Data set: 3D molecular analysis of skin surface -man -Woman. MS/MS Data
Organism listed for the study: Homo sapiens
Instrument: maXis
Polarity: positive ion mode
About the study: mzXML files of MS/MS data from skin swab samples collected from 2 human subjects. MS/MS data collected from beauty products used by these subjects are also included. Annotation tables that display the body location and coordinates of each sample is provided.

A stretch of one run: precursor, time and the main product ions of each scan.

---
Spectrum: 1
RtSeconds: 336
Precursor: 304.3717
mz_array: [95.9746, 133.0583, 136.1112, 167.0741, 213.2320, 249.2093, 257.2164, 274.1142, 279.2907, 302.1387]
intensity_array: [47, 46, 91, 60, 51, 49, 39, 43, 100, 47]

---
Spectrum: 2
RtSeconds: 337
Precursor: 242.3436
mz_array: [98.9741, 118.9873, 197.8783, 200.1238, 225.1794, 227.1634, 236.8062]
intensity_array: [98, 98, 40, 88, 93, 74, 100]

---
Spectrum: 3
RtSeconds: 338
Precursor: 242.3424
mz_array: [136.9957, 137.0935, 193.7854, 199.1204, 200.1634, 203.1046, 211.1337, 219.0150, 226.1795, 240.2636]
intensity_array: [96, 91, 76, 76, 49, 100, 71, 64, 64, 31]

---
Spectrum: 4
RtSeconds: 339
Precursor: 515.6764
mz_array: [121.1282, 142.9441, 148.8828, 164.9950, 205.2542, 220.8979, 226.9000, 231.1185, 240.2638, 244.2433, 258.2761, 259.0452, 259.1861, 259.2828, 263.2542, 299.1134, 304.8914, 317.1373, 337.2704, 347.1850, 363.2988, 364.2437, 380.1155, 385.8043, 389.2041, 401.7192, 423.1134, 433.2252, 477.0976, 507.2254, 512.7928, 514.0101]
intensity_array: [9, 8, 7, 8, 8, 8, 7, 8, 7, 7, 100, 8, 8, 12, 8, 10, 8, 7, 13, 9, 7, 9, 7, 7, 10, 7, 7, 9, 7, 9, 7, 10]

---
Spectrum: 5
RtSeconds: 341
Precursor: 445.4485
mz_array: [126.0541, 126.9672, 133.8560, 149.1354, 191.0971, 206.1846, 209.1177, 222.8837, 231.8904, 258.2804, 272.9232, 275.3182, 275.9260, 307.1957, 313.8047, 316.0398, 318.1693, 323.1360, 325.1350, 337.2542, 342.2792, 352.9927, 355.1980, 379.1230, 380.1232, 387.3280, 397.1818, 400.1813, 400.6822, 405.1322, 406.0779, 409.2397, 420.8490, 428.2532, 429.2502]
intensity_array: [83, 74, 51, 57, 72, 77, 72, 72, 30, 100, 70, 26, 40, 91, 70, 11, 62, 49, 76, 92, 76, 100, 68, 45, 21, 60, 62, 60, 64, 96, 64, 70, 68, 62, 55]

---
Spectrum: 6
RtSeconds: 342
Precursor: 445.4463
mz_array: [112.9644, 118.9678, 125.9045, 126.0541, 159.9506, 217.0760, 253.1893, 259.1253, 271.1740, 272.2169, 273.2356, 280.7260, 283.1482, 302.8935, 319.1283, 338.1318, 340.3302, 343.1409, 343.2848, 350.7198, 370.1536, 370.4216, 374.2457, 383.9345, 385.1988, 387.3418, 388.1685, 399.2068, 405.9698, 407.9366, 408.2059, 415.2430, 422.9620, 426.2667, 434.4022, 443.2343]
intensity_array: [55, 64, 52, 62, 52, 64, 60, 63, 84, 53, 86, 58, 60, 52, 37, 55, 51, 71, 55, 62, 55, 70, 52, 74, 41, 38, 51, 52, 66, 42, 51, 58, 48, 62, 59, 100]

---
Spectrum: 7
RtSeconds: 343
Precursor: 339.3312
mz_array: [162.1803, 197.1237, 202.2126, 241.8981, 256.0850, 264.1234, 270.9840, 273.0876, 281.1095, 317.1586, 321.0613, 326.2913, 337.0945, 337.1629, 337.2337]
intensity_array: [67, 60, 81, 91, 60, 63, 40, 68, 9, 70, 49, 46, 91, 100, 56]

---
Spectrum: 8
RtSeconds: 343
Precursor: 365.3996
mz_array: [135.0211, 222.0260, 261.1857, 264.2268, 274.9948, 295.7608, 298.1816, 305.2216, 309.0259, 309.0609, 322.1497, 325.1565, 326.1332, 327.1725, 331.9296, 337.1410, 339.1094, 344.1737, 347.2221, 348.1905, 349.0450, 350.3323, 363.1509, 363.3215]
intensity_array: [86, 100, 73, 75, 94, 65, 27, 92, 27, 86, 75, 88, 71, 75, 75, 92, 73, 98, 49, 86, 73, 59, 67, 41]

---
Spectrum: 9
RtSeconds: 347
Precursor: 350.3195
mz_array: [89.0049, 140.0365, 143.8615, 236.9323, 251.1578, 262.0580, 315.1634, 331.9951, 334.1594]
intensity_array: [8, 100, 5, 9, 8, 8, 8, 9, 9]

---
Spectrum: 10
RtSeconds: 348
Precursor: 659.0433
mz_array: [153.1323, 206.1275, 227.1219, 228.1666, 267.0970, 270.9775, 275.1598, 277.1702, 309.2288, 330.1882, 353.1536, 461.1098, 463.2443, 470.9030, 471.2571, 476.1681, 486.1629, 523.9689, 545.2411, 557.3363, 560.8791, 573.1646, 575.1957, 576.8289, 577.3929, 587.2263, 599.2986, 605.3245, 606.5980, 634.3117, 644.2173, 653.2992, 656.0840, 656.4001, 657.3756, 657.4354]
intensity_array: [50, 46, 66, 68, 47, 46, 50, 65, 55, 53, 51, 65, 50, 49, 46, 47, 47, 45, 45, 58, 57, 72, 76, 43, 46, 43, 49, 51, 55, 46, 64, 50, 55, 64, 100, 57]

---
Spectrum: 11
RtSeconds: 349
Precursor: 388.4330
mz_array: [135.0025, 159.1212, 160.0915, 161.0925, 163.9385, 173.0811, 202.1700, 204.9663, 214.9119, 231.1577, 245.1864, 248.8389, 256.9964, 261.8870, 269.2407, 283.2284, 291.9406, 294.9434, 297.2922, 303.1566, 331.1432, 343.7012, 351.9317, 352.8543, 353.2618, 354.0775, 354.9692, 368.2189, 379.1616, 386.1872, 386.3241, 386.4219]
intensity_array: [26, 93, 87, 92, 97, 72, 74, 10, 31, 62, 18, 80, 84, 61, 75, 70, 48, 54, 64, 70, 43, 10, 18, 30, 67, 90, 62, 16, 72, 74, 100, 26]

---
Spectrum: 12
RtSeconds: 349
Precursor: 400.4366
mz_array: [107.1000, 136.1168, 150.9096, 151.1101, 181.0555, 218.9503, 223.9930, 240.8192, 270.9085, 281.2497, 308.1659, 317.2400, 320.2239, 326.1582, 339.1533, 361.2308, 380.1696, 382.2325, 398.3523]
intensity_array: [9, 67, 72, 17, 17, 69, 100, 80, 42, 67, 59, 62, 37, 67, 77, 50, 67, 42, 59]

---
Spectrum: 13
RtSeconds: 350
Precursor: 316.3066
mz_array: [155.8253, 187.0397, 189.2121, 223.0559, 240.1003, 251.7160, 278.2842, 278.9983, 285.1336, 288.1925, 294.1819, 297.2819, 314.2347, 314.3053]
intensity_array: [32, 77, 51, 46, 100, 21, 60, 39, 61, 81, 84, 70, 77, 63]

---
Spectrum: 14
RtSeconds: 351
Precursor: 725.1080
mz_array: [109.1004, 134.0815, 171.0946, 227.1901, 278.8452, 333.1991, 358.1248, 369.1623, 384.8820, 397.2130, 414.2010, 421.2445, 421.3480, 422.3424, 426.1429, 440.1017, 497.3784, 583.8839, 611.1927, 631.5325, 631.8926, 632.0276, 646.3088, 646.8047, 658.3938, 663.4016, 667.3794, 680.7123, 691.3177, 699.3085, 703.4345, 705.4351, 709.4052, 721.3420, 722.4715, 723.4019]
intensity_array: [63, 53, 58, 48, 77, 53, 60, 48, 58, 75, 45, 56, 85, 51, 45, 56, 53, 63, 47, 66, 100, 53, 52, 49, 49, 63, 71, 78, 73, 47, 63, 55, 70, 56, 62, 48]

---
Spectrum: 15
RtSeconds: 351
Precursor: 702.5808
mz_array: [186.8246, 195.9129, 205.1257, 205.1456, 219.1003, 221.1342, 251.1226, 299.1784, 311.1979, 318.2611, 319.1705, 324.1415, 333.1192, 336.1220, 365.2312, 381.2175, 416.2202, 421.3323, 422.3397, 443.1918, 495.3038, 517.3666, 540.3773, 563.3313, 563.9595, 584.0330, 590.9537, 612.0834, 645.3936, 646.1672, 657.4190, 657.6588, 681.7042, 684.8718, 685.3665, 699.4421]
intensity_array: [31, 38, 52, 42, 30, 35, 31, 30, 30, 31, 37, 36, 40, 40, 35, 35, 40, 100, 34, 27, 31, 32, 41, 30, 40, 31, 38, 36, 28, 29, 28, 27, 48, 31, 47, 29]

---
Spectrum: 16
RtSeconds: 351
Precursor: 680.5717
mz_array: [95.0839, 163.0530, 163.0758, 216.9262, 225.1855, 273.0050, 281.1859, 315.2122, 321.1429, 321.7743, 372.1042, 399.1704, 403.8152, 421.3384, 422.3438, 441.1500, 449.2822, 470.3109, 500.8813, 501.2287, 521.1663, 546.7001, 593.3601, 596.8015, 627.2894, 629.9784, 633.8998, 637.3964, 647.8678, 661.4351, 676.3586, 677.3840, 677.4384, 678.0103, 678.3661, 678.4312]
intensity_array: [54, 62, 77, 61, 62, 64, 51, 58, 65, 54, 49, 49, 49, 58, 58, 49, 48, 55, 62, 52, 85, 59, 55, 49, 57, 48, 70, 57, 54, 52, 68, 100, 49, 54, 61, 88]

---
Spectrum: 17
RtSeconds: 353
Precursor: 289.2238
mz_array: [144.0929, 146.1134, 158.9254, 184.1690, 218.2648, 232.9763, 233.0921, 234.0831, 251.1039, 260.0965, 261.0601, 273.2189, 287.0654, 287.0890, 287.1115]
intensity_array: [66, 51, 78, 31, 46, 100, 76, 58, 64, 81, 61, 22, 63, 78, 51]

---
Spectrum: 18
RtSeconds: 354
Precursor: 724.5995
mz_array: [125.0976, 217.1259, 227.1968, 231.2123, 279.9066, 294.2060, 309.1729, 360.2334, 366.2402, 368.1734, 369.8743, 414.2220, 415.2310, 421.3473, 422.3347, 464.1913, 475.1917, 525.2861, 573.1171, 610.2791, 614.3312, 615.1749, 636.3831, 643.3491, 650.3732, 653.0552, 658.3857, 661.4004, 680.4041, 711.2837, 714.2426, 721.4570, 721.9389, 722.3590, 722.4321, 722.9360]
intensity_array: [53, 60, 60, 62, 56, 56, 61, 56, 57, 54, 60, 56, 54, 68, 67, 54, 58, 58, 72, 57, 61, 69, 60, 54, 92, 57, 62, 54, 67, 62, 61, 75, 57, 64, 100, 56]

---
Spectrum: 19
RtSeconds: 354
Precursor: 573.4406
mz_array: [149.0602, 164.9925, 172.8588, 183.1768, 201.1219, 245.1429, 283.2822, 289.1427, 292.3047, 313.2759, 314.2808, 317.1835, 319.2315, 319.8077, 332.9418, 374.8966, 408.1939, 411.2226, 418.8392, 421.3499, 422.3683, 431.2975, 432.1327, 437.2477, 454.7189, 455.9204, 495.3091, 497.3393, 515.3058, 551.2979, 555.2784, 556.2988, 560.6294, 570.8424, 571.3410, 571.3736]
intensity_array: [35, 46, 48, 52, 41, 43, 48, 42, 46, 74, 70, 32, 34, 42, 35, 33, 33, 42, 42, 100, 37, 57, 34, 35, 51, 32, 41, 37, 38, 37, 36, 44, 44, 43, 44, 51]

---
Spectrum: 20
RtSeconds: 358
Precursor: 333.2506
mz_array: [112.9960, 238.2999, 242.8396, 243.2894, 252.8663, 253.2119, 253.7403, 254.2178, 256.0848, 263.3314, 277.2527, 324.8657, 331.0526, 331.1743]
intensity_array: [7, 13, 12, 11, 11, 100, 7, 21, 6, 5, 13, 14, 11, 21]

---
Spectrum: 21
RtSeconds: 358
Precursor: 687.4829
mz_array: [142.9415, 177.1119, 191.0777, 206.8936, 210.1460, 211.1481, 227.0287, 233.1615, 275.1862, 276.1902, 288.1181, 297.1240, 320.1596, 341.1862, 353.8420, 355.0103, 355.1481, 356.1471, 356.1734, 387.2079, 394.2603, 437.2249, 480.9381, 522.7803, 525.2855, 539.0555, 564.9857, 566.3344, 583.3410, 625.3875, 636.3372, 637.3917, 645.2574, 658.3686, 684.4191, 685.3251]
intensity_array: [49, 62, 59, 59, 65, 61, 55, 56, 46, 45, 51, 63, 46, 48, 62, 59, 100, 58, 62, 75, 46, 56, 58, 66, 79, 76, 66, 53, 51, 56, 55, 58, 56, 66, 53, 52]

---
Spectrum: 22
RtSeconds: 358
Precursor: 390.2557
mz_array: [75.0858, 133.1019, 154.9299, 171.0973, 197.1123, 225.1528, 226.1631, 227.1456, 243.1435, 244.8872, 248.2020, 253.2113, 255.2258, 256.2281, 261.1758, 269.1787, 269.2441, 286.1693, 310.2300, 323.0034, 325.1454, 329.2015, 349.0632, 349.1343, 358.1325, 362.1956, 367.1438, 367.1809, 369.1395, 373.1952, 385.1575, 386.1597, 387.1535, 387.2004, 387.4315, 388.3408]
intensity_array: [22, 29, 25, 46, 25, 23, 32, 29, 28, 20, 32, 26, 33, 34, 37, 59, 35, 32, 17, 23, 28, 25, 21, 85, 49, 31, 100, 25, 29, 28, 32, 26, 25, 31, 17, 29]

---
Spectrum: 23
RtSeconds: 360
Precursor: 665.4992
mz_array: [128.9524, 134.1025, 138.1300, 173.0943, 227.1938, 265.1656, 269.1725, 270.9840, 331.1395, 338.9483, 350.2128, 350.2393, 355.1498, 356.1409, 357.1658, 357.9936, 363.2192, 375.1585, 379.1851, 382.2833, 401.2289, 407.2015, 408.0893, 411.1660, 481.2703, 481.3707, 496.2881, 539.4673, 549.3746, 576.1218, 625.3532, 627.4099, 650.4086, 661.3389, 663.3975, 663.4411]
intensity_array: [26, 23, 21, 24, 29, 23, 26, 28, 28, 28, 29, 19, 100, 28, 33, 15, 20, 25, 21, 20, 30, 18, 24, 16, 22, 25, 19, 18, 18, 19, 23, 20, 22, 16, 22, 37]

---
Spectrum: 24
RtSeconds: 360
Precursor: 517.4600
mz_array: [155.9447, 177.1148, 194.2374, 207.1973, 218.1033, 227.1968, 229.2016, 252.0098, 263.2252, 275.2060, 277.1967, 301.2301, 324.9521, 398.2096, 414.3596, 424.1660, 428.8546, 461.1354, 463.5312, 468.1306, 470.3547, 477.2237, 480.7772, 496.2881, 497.7519, 499.3024, 503.2986, 510.0166, 515.3746]
intensity_array: [45, 92, 56, 55, 45, 79, 82, 56, 58, 50, 55, 62, 55, 56, 68, 47, 50, 77, 100, 79, 71, 67, 76, 61, 50, 62, 56, 50, 70]

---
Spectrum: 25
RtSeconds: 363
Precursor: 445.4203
mz_array: [123.1159, 146.9903, 175.0210, 180.9163, 228.9125, 283.0811, 301.0781, 303.1705, 309.3022, 322.2996, 328.8481, 344.1182, 344.2893, 349.1935, 353.9091, 354.3173, 355.1492, 363.1811, 379.1694, 381.3034, 383.2719, 388.1213, 389.3414, 398.9960, 401.2288, 402.2378, 406.1398, 408.1615, 410.1659, 413.0886, 418.2365, 440.6909, 443.1797, 443.2090, 443.3279]
intensity_array: [75, 84, 66, 71, 59, 55, 66, 73, 75, 55, 59, 100, 89, 79, 95, 63, 54, 95, 63, 66, 52, 63, 75, 59, 68, 64, 79, 59, 57, 52, 64, 55, 71, 66, 68]

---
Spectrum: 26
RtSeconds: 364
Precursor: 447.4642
mz_array: [157.0197, 205.9672, 219.0885, 226.9027, 239.1483, 268.7837, 292.9815, 315.0003, 322.3011, 323.3395, 327.9391, 330.9402, 344.2877, 347.1400, 351.1442, 357.1465, 359.1196, 365.1324, 370.1914, 386.8128, 389.3567, 401.2443, 403.1357, 405.9772, 408.1209, 409.1586, 416.7562, 435.7380, 440.8116, 441.4719, 442.1325, 445.2467, 445.3122, 445.7003, 445.7675]
intensity_array: [17, 17, 16, 14, 8, 14, 14, 14, 17, 24, 11, 19, 11, 12, 18, 12, 14, 16, 17, 14, 12, 21, 11, 10, 17, 12, 10, 22, 12, 14, 9, 22, 100, 13, 16]

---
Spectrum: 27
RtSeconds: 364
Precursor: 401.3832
mz_array: [136.9258, 151.1442, 159.1160, 209.8057, 239.2468, 249.1342, 253.1605, 281.2759, 286.1893, 295.3499, 296.2963, 297.2988, 298.0266, 299.3092, 304.7937, 335.1997, 337.1479, 340.1834, 358.1475, 363.1049, 363.1314, 366.7005, 380.6738, 382.1777, 387.2198, 388.6935, 390.1816, 392.1887, 393.0363, 399.0154, 399.1788, 399.2340, 399.2995, 399.3513, 399.7670, 401.3838]
intensity_array: [87, 33, 36, 45, 41, 44, 58, 37, 22, 31, 100, 41, 33, 20, 18, 35, 27, 44, 45, 23, 40, 50, 37, 32, 30, 21, 66, 23, 24, 30, 35, 38, 40, 35, 71, 30]

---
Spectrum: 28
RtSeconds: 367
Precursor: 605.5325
mz_array: [121.0581, 171.1001, 197.1544, 203.0821, 255.0417, 282.8670, 291.2034, 320.0638, 344.3435, 345.6999, 371.2186, 380.9539, 405.2644, 406.2184, 421.2573, 435.2320, 443.1129, 450.2618, 456.3027, 459.7094, 463.2228, 475.9075, 483.8272, 495.1716, 519.1385, 519.2836, 536.9330, 544.1219, 553.0745, 568.1357, 585.3521, 590.1276, 602.6203, 603.3776]
intensity_array: [67, 50, 63, 46, 70, 60, 79, 53, 70, 43, 44, 100, 44, 43, 46, 44, 44, 56, 53, 91, 53, 54, 71, 44, 46, 41, 44, 47, 60, 43, 39, 91, 51, 40]

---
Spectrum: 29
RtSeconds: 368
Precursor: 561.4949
mz_array: [89.0725, 119.0873, 146.0872, 148.0199, 153.0241, 155.1111, 195.0593, 217.1437, 221.0874, 235.1411, 245.1338, 245.2241, 265.1238, 265.1659, 275.1336, 279.2381, 336.9040, 344.1593, 351.1190, 355.2735, 356.2868, 357.1361, 371.1577, 399.1953, 427.0069, 447.2991, 453.1125, 456.9027, 502.2952, 504.2548, 515.2114, 526.2994, 531.1171, 537.2749, 543.3430, 557.1114]
intensity_array: [100, 60, 51, 59, 46, 60, 37, 44, 63, 59, 72, 49, 96, 49, 65, 62, 63, 28, 40, 56, 65, 53, 46, 34, 37, 35, 56, 35, 37, 47, 56, 79, 51, 26, 40, 38]

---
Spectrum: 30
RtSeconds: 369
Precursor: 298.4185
mz_array: [131.1034, 139.1164, 143.1037, 146.8530, 147.1184, 153.0438, 159.1214, 161.1332, 173.1495, 195.1732, 201.1813, 234.0652, 238.8451, 239.2320, 240.2456, 247.0753, 250.1310, 253.2498, 257.2415, 258.2327]
intensity_array: [52, 35, 44, 61, 49, 71, 59, 61, 57, 31, 37, 80, 21, 51, 19, 52, 64, 33, 100, 57]
